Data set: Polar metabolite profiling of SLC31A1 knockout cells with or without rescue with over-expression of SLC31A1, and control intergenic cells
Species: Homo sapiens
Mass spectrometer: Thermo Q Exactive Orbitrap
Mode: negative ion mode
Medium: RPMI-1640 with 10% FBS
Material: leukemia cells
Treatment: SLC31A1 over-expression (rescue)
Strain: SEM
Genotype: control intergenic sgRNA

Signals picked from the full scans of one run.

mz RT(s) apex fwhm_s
118.999 637 7.8e5 13
388.967 637 5.5e5 16
378.037 637 5.0e5 16
456.993 637 4.2e5 8
309.992 637 4.1e5 12
427.043 637 3.2e5 10
76.970 638 3.0e6 57
228.997 638 1.9e6 11
233.011 638 1.1e6 12
127.004 638 1.0e6 8
480.983 638 6.5e5 17
200.950 640 1.8e6 18
602.989 640 6.0e5 14
140.012 640 5.8e5 13
197.996 640 3.8e5 8
453.994 641 1.7e6 10
156.960 642 6.4e5 11
229.012 642 5.5e5 12
302.052 642 5.3e5 14
192.911 642 3.1e5 6
272.884 643 6.3e5 8
195.906 643 7.6e5 11
154.015 643 5.2e5 69
205.036 643 5.1e5 14
369.032 643 3.3e5 9
641.945 644 4.0e5 8
502.952 644 4.0e5 10
394.032 645 1.7e6 10
103.004 645 1.4e6 14
88.988 645 5.4e5 19
449.939 645 4.3e5 7
110.025 645 3.4e5 43
433.944 645 3.2e5 7
376.021 646 3.4e6 8
423.984 646 6.5e5 6
142.944 646 2.9e6 27
259.022 646 1.3e6 11
100.934 646 9.3e5 34
144.923 646 8.9e5 26
143.944 646 4.8e5 13
419.928 648 1.3e6 18
333.028 648 6.7e5 16
572.977 648 5.4e5 22
176.936 648 3.6e5 8
224.978 648 3.6e5 10
154.996 648 3.5e5 13
333.060 650 2.6e6 10
376.998 650 4.6e5 10
398.979 650 3.7e5 8
322.981 650 3.1e5 4
316.937 651 6.0e5 16
106.023 651 3.1e6 21
78.959 651 1.7e6 21
277.930 651 1.2e6 22
198.986 651 1.0e6 18
107.024 651 8.7e5 10
105.023 651 8.1e5 18
178.884 651 6.7e5 16
174.947 651 5.6e5 16
279.982 651 5.2e5 19
131.015 651 5.0e5 10
175.025 651 4.2e5 18
248.030 652 3.7e5 9
196.895 653 2.0e6 18
268.916 653 1.4e6 10
355.016 653 1.2e6 16
246.030 653 1.1e6 11
105.016 653 9.6e5 11
88.988 653 8.2e5 13
105.022 653 8.0e5 8
90.752 653 5.3e5 13
274.935 653 5.1e5 13
236.041 653 3.9e5 17
282.967 653 3.6e5 12
219.032 654 2.3e6 13
274.025 654 1.8e6 8
80.965 654 1.3e6 265
71.014 654 1.2e6 14
201.038 654 7.2e5 13
218.035 654 6.0e5 13
193.035 654 4.4e5 10
208.993 654 4.2e5 16
299.015 654 4.2e5 7
474.949 654 4.0e5 10
437.037 654 4.0e5 14
363.039 654 4.0e5 10
430.959 654 3.7e5 7
359.120 654 3.2e5 6
304.996 654 3.2e5 8
347.002 655 2.6e6 11
396.972 656 2.3e6 19
280.978 656 1.6e6 21
352.982 656 1.2e6 12
290.021 656 1.1e6 15
236.988 656 9.9e5 13
205.052 656 9.8e5 11
203.001 656 8.8e5 18
125.024 656 7.6e5 13
107.024 656 7.4e5 14
141.019 656 6.5e5 16
221.012 656 6.1e5 11
564.964 656 4.9e5 12
320.068 656 4.4e5 6
308.992 656 4.1e5 8
421.043 656 4.1e5 11
348.026 657 3.0e6 12
360.945 657 1.1e6 13
305.032 657 8.3e5 11
375.938 657 7.5e5 13
278.982 657 3.9e5 11
170.994 658 3.4e6 13
395.064 658 1.8e6 11
422.039 658 1.3e6 8
321.064 658 1.3e6 8
445.054 658 9.0e5 11
215.033 658 7.3e5 11
232.940 658 6.9e5 19
293.069 658 6.4e5 8
443.031 658 6.0e5 8
283.030 658 5.1e5 12
312.464 658 3.4e5 4
177.040 658 3.1e5 8
392.029 659 8.1e5 9
358.956 659 7.1e5 12
394.068 659 3.7e5 14
708.023 659 1.0e6 10
705.970 659 8.7e5 16
192.052 659 7.2e5 10
170.939 659 4.6e5 38
204.945 659 4.2e5 24
85.030 659 3.5e5 14
625.934 660 1.0e6 12
428.029 660 3.2e5 11
335.007 661 4.7e5 13
105.024 661 3.8e5 8
367.033 661 3.7e5 8
351.075 661 3.3e5 3
565.932 661 3.2e5 12
528.460 662 7.3e5 10
264.474 662 1.9e6 13
392.904 662 1.2e6 14
549.940 662 8.9e5 13
289.034 662 8.4e5 11
281.464 662 7.3e5 14
259.927 662 3.8e5 8
353.508 662 3.7e5 10
132.030 662 3.0e5 8
516.974 663 3.3e6 10
134.047 664 2.4e6 59
546.972 664 1.4e6 11
353.054 664 8.2e5 8
449.939 664 8.1e5 10
335.043 664 7.9e5 13
563.935 664 7.4e5 11
198.004 664 6.7e5 18
149.009 664 5.4e5 13
561.909 664 3.9e5 14
781.457 664 3.8e5 6
506.019 665 5.3e5 10
237.025 665 3.7e6 11
507.994 665 2.7e6 12
347.007 665 1.7e6 8
119.035 665 1.6e6 11
246.919 665 9.7e5 10
139.015 665 3.9e5 14
393.047 665 3.7e5 20
558.911 665 3.5e5 10
513.975 665 3.1e5 13
390.956 665 3.1e5 10
289.937 667 5.3e5 7
161.009 667 3.4e6 13
453.033 667 1.1e6 10
426.982 667 1.0e6 11
378.037 667 9.8e5 16
547.968 667 8.5e5 13
142.999 667 6.7e5 13
192.023 667 3.4e5 10
322.031 667 3.4e5 8
346.011 668 3.7e5 14
546.504 668 3.2e5 11
367.487 668 3.2e5 10
407.028 669 2.2e6 11
376.021 669 2.1e6 9
88.988 669 1.0e6 11
503.055 669 6.2e5 8
406.032 669 4.7e5 15
309.992 669 4.4e5 29
191.020 670 3.5e6 13
402.996 670 2.3e6 12
423.047 670 1.8e6 14
735.980 670 1.3e6 11
422.985 670 9.2e5 15
479.949 670 8.9e5 27
209.019 670 8.4e5 16
277.037 670 5.2e5 12
295.067 670 4.1e5 11
75.009 672 3.6e6 13
135.024 672 1.7e6 10
135.035 672 1.5e6 14
279.053 672 1.2e6 12
117.019 672 1.2e6 16
307.048 672 1.1e6 15
282.020 672 5.9e5 14
148.994 672 3.2e5 8
423.000 673 2.4e6 13
456.993 673 1.8e6 14
310.989 673 1.7e6 29
157.012 673 8.6e5 24
105.758 673 6.4e5 16
306.052 673 4.4e5 8
587.031 673 4.3e5 9
197.977 673 4.3e5 21
422.004 673 4.2e5 11
795.051 673 4.1e5 8
178.992 673 4.1e5 229
422.994 675 2.8e6 13
423.062 675 1.1e6 12
421.997 675 6.7e5 14
172.955 675 1.5e6 30
135.025 675 1.5e6 10
228.997 675 1.3e6 27
350.042 675 7.6e5 29
415.037 675 7.3e5 13
422.977 675 5.3e5 10
161.026 675 4.2e5 16
394.939 675 3.7e5 53
437.019 677 1.8e6 12
134.895 677 1.1e6 66
135.036 677 1.0e6 18
459.001 677 7.6e5 19
104.035 677 4.8e5 21
266.052 677 4.4e5 11
135.071 677 3.3e5 18
164.057 677 3.1e5 16
351.038 678 2.7e6 28
422.051 678 4.6e5 6
289.116 678 6.1e5 10
249.042 678 4.6e5 6
742.070 678 4.5e5 13
423.070 678 4.1e5 16
394.043 678 3.8e5 10
423.257 678 3.1e5 13
319.044 680 8.4e5 11
320.031 680 6.1e5 24
136.994 680 5.4e5 14
238.007 680 3.9e5 8
148.025 680 3.8e5 11
276.017 680 3.6e5 7
321.027 681 2.0e6 26
352.041 681 3.1e5 30
197.977 681 5.1e5 16
136.040 681 4.8e5 422
232.940 681 3.9e5 12
282.010 681 3.3e5 8
204.945 683 4.5e5 14
364.033 683 4.1e5 4
244.940 685 1.7e6 14
170.939 685 5.8e5 14
274.935 685 5.1e5 10
259.022 685 3.5e5 9
303.084 686 3.7e6 11
75.009 686 3.4e6 19
132.030 686 1.6e6 11
175.036 686 1.3e6 11
285.073 686 1.3e6 11
388.966 686 1.2e6 16
153.990 686 4.7e5 26
295.885 686 4.1e5 15
174.041 686 4.0e5 18
503.055 686 3.8e5 4
117.929 686 3.5e5 39
572.977 686 3.4e5 11
156.996 686 3.4e5 43
233.011 686 3.3e5 26
308.938 686 3.1e5 13
363.058 688 5.1e5 8
289.029 688 4.9e5 392
425.081 688 4.8e5 12
353.054 688 4.5e5 7
201.052 688 3.4e5 13
429.088 689 9.8e5 12
241.012 689 1.6e6 10
602.988 689 6.4e5 12
297.883 689 3.2e5 14
335.043 691 6.9e5 22
184.986 691 5.5e5 18
403.009 691 3.2e5 11
191.020 693 2.0e6 13
239.004 693 9.1e5 55
217.959 693 5.2e5 16
197.978 693 4.9e5 11
316.981 693 3.9e5 26
267.036 694 4.3e5 11
494.891 694 2.2e6 23
304.996 694 9.8e5 10
402.011 694 7.4e5 13
154.947 694 4.9e5 6
341.073 694 3.6e5 10
361.874 696 3.5e6 14
221.030 696 6.2e5 16
200.950 696 5.8e5 26
261.964 696 4.2e5 14
319.012 696 4.1e5 8
246.990 697 3.2e6 7
76.970 697 2.8e6 11
263.022 697 1.9e6 8
453.034 697 1.1e6 12
222.972 697 7.9e5 11
245.994 697 7.7e5 7
391.933 697 6.9e5 10
304.946 697 6.2e5 37
291.017 697 5.8e5 10
156.923 697 5.6e5 10
206.031 697 5.3e5 13
262.025 697 5.1e5 8
172.918 697 4.6e5 30
358.939 697 4.3e5 6
135.025 697 3.6e5 8
174.934 697 3.5e5 10
178.983 699 1.5e6 14
303.917 699 5.8e5 6
72.993 699 5.5e5 14
139.015 699 3.7e5 22
363.870 699 3.6e5 12
238.029 700 6.0e5 13
300.950 701 1.7e6 11
299.953 701 6.2e5 10
177.986 701 3.5e5 14
261.966 702 7.5e5 8
503.057 702 4.7e5 6
394.993 702 4.5e5 29
458.903 704 1.5e6 25
245.030 704 1.1e6 10
145.014 704 8.6e5 29
197.996 704 4.9e5 18
229.959 704 4.5e5 34
272.883 705 3.2e6 9
161.009 705 2.0e6 11
96.978 705 1.2e6 80
195.906 705 1.2e6 24
273.883 705 8.2e5 7
205.035 705 7.4e5 10
298.913 705 7.0e5 32
340.999 705 6.1e5 8
265.057 705 5.7e5 9
192.911 705 4.2e5 21
153.991 705 4.2e5 10
350.861 705 3.7e5 8
274.881 705 3.3e5 8
309.047 707 4.5e5 13
87.009 707 2.5e6 5
170.009 707 4.8e5 11
154.003 707 4.0e5 14
137.036 707 3.2e5 8
189.004 707 3.1e5 16
329.964 708 1.9e6 6
331.960 708 7.7e5 6
253.983 708 4.1e5 8
232.925 708 3.3e5 16
251.987 709 3.5e6 8
219.015 709 3.3e6 11
390.982 709 1.4e6 9
157.014 709 8.5e5 8
408.938 709 6.6e5 6
438.949 709 6.0e5 10
389.986 709 4.5e5 5
332.957 709 3.9e5 7
113.025 709 3.8e5 18
201.004 710 3.3e6 19
364.021 710 3.1e6 8
359.975 710 2.0e6 10
312.008 710 1.6e6 11
363.938 710 7.1e5 5
220.993 710 6.6e5 12
321.027 710 6.6e5 12
190.983 710 5.9e5 10
85.030 710 5.7e5 13
168.981 710 5.4e5 11
197.978 710 4.8e5 24
153.991 710 4.0e5 14
127.004 710 3.8e5 63
394.032 712 1.9e6 8
99.009 712 1.5e6 8
186.934 712 1.3e6 11
175.006 712 8.4e5 14
424.043 712 5.9e5 10
197.997 712 5.2e5 11
154.996 712 4.9e5 34
140.981 712 4.6e5 11
393.949 712 4.4e5 7
142.944 712 3.6e5 11
183.005 712 3.3e5 16
156.001 712 3.2e5 37
293.033 713 1.2e6 10
425.039 714 2.2e6 9
284.990 714 1.1e6 13
323.043 714 1.1e6 9
303.917 714 7.6e5 9
241.916 714 6.8e5 10
166.975 714 5.9e5 13
